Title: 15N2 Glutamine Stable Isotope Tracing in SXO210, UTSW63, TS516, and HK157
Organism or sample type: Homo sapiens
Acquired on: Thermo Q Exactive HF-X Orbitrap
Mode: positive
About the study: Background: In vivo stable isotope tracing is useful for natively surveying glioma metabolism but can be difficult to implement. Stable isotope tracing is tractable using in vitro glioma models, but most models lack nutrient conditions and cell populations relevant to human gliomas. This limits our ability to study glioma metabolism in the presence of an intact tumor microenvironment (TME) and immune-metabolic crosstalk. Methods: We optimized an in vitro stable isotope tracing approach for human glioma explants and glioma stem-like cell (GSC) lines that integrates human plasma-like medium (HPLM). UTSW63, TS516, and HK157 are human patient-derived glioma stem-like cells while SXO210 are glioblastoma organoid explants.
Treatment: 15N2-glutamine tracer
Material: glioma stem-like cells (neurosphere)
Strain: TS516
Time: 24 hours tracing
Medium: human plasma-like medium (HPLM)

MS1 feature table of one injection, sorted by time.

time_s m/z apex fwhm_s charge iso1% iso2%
175 216.159 2.4e4 11 - - -
175 110.060 2.2e4 15 - - -
176 152.070 2.2e5 15 - - -
176 134.059 6.0e4 15 - - -
176 252.048 2.8e4 21 - - -
176 112.075 2.5e4 71 - - -
176 782.601 2.3e4 15 - - -
177 727.543 2.9e4 37 - - -
177 142.122 2.3e4 11 - - -
177 184.144 2.2e4 33 - - -
178 116.070 1.4e5 15 - - -
178 356.065 5.8e4 32 - - -
178 212.101 3.9e4 13 - - -
178 208.934 2.6e4 6 - - -
178 232.059 2.2e4 27 - - -
178 115.086 2.1e4 50 - - -
179 171.084 8.7e4 16 - - -
179 88.021 2.3e4 13 - - -
179 178.035 2.3e4 29 - - -
180 208.020 2.6e4 52 - - -
182 212.100 3.1e4 36 - - -
182 341.304 2.1e4 23 - - -
183 355.062 2.4e5 30 - - -
183 189.086 3.2e4 18 - - -
183 114.055 2.4e4 22 - - -
183 155.081 2.3e4 8 - - -
184 230.957 5.2e4 106 - - -
184 140.107 3.8e4 53 - - -
184 291.128 3.6e4 84 - - -
184 209.153 2.8e4 48 - - -
184 663.451 2.4e4 84 - - -
184 708.541 2.4e4 34 - - -
184 732.606 2.4e4 34 - - -
184 139.123 2.4e4 41 - - -
185 215.125 2.3e4 22 - - -
186 154.122 2.5e4 42 - - -
186 192.138 2.3e4 67 - - -
187 226.190 1.1e5 184 - - -
189 213.098 1.8e5 127 - - -
189 204.051 2.5e4 55 - - -
189 690.503 2.4e4 39 - - -
189 266.283 2.3e4 6 - - -
190 170.128 3.1e5 18 - - -
190 368.423 2.4e4 21 - - -
190 202.216 2.4e4 104 - - -
191 263.095 4.9e4 33 - - -
191 107.085 2.7e4 23 - - -
191 136.112 2.6e4 52 - - -
191 330.335 2.4e4 8 - - -
191 247.033 2.1e4 33 - - -
192 73.039 3.9e4 80 - - -
192 212.101 3.2e4 15 - - -
192 212.037 2.4e4 35 - - -
192 200.075 2.2e4 19 - - -
193 172.975 2.4e4 16 - - -
193 240.881 2.4e4 57 - - -
193 156.138 2.1e4 12 - - -
194 98.096 3.5e4 80 - - -
196 220.061 4.7e4 19 - - -
196 118.065 3.8e4 43 - - -
196 211.136 2.7e4 44 - - -
196 842.587 2.4e4 41 - - -
196 755.537 2.2e4 43 - - -
197 236.034 9.3e4 19 - - -
197 169.001 2.4e4 21 - - -
197 202.179 2.3e4 8 - - -
197 387.135 2.2e4 48 - - -
198 214.090 1.0e5 47 - - -
198 212.089 3.0e4 15 - - -
198 789.543 2.4e4 68 - - -
198 94.065 2.4e4 23 - - -
198 152.107 2.3e4 51 - - -
198 123.091 2.1e4 22 - - -
198 522.354 2.1e4 9 - - -
199 118.061 1.6e5 73 - - -
199 238.092 3.5e4 40 - - -
200 153.063 2.2e5 59 - - -
200 127.061 3.5e4 35 - - -
200 214.098 2.3e4 19 - - -
201 122.096 1.8e5 96 - - -
201 297.153 3.0e4 23 - - -
201 383.216 2.9e4 41 - - -
203 82.052 5.4e4 86 - - -
203 250.177 2.6e4 13 - - -
203 725.527 2.4e4 43 - - -
203 341.242 2.4e4 28 - - -
203 100.039 2.4e4 22 - - -
203 232.060 2.4e4 23 - - -
203 275.276 2.3e4 12 - - -
203 141.110 2.2e4 26 - - -
204 74.097 8.4e4 46 - - -
204 212.164 2.3e4 14 - - -
204 166.086 2.2e4 66 - - -
205 310.200 4.8e4 38 - - -
205 365.206 2.7e4 26 - - -
205 212.152 2.5e4 85 - - -
205 756.586 2.3e4 25 - - -
205 438.377 2.3e4 18 - - -
206 153.063 2.8e5 14 - - -
206 131.081 2.5e5 141 - - -
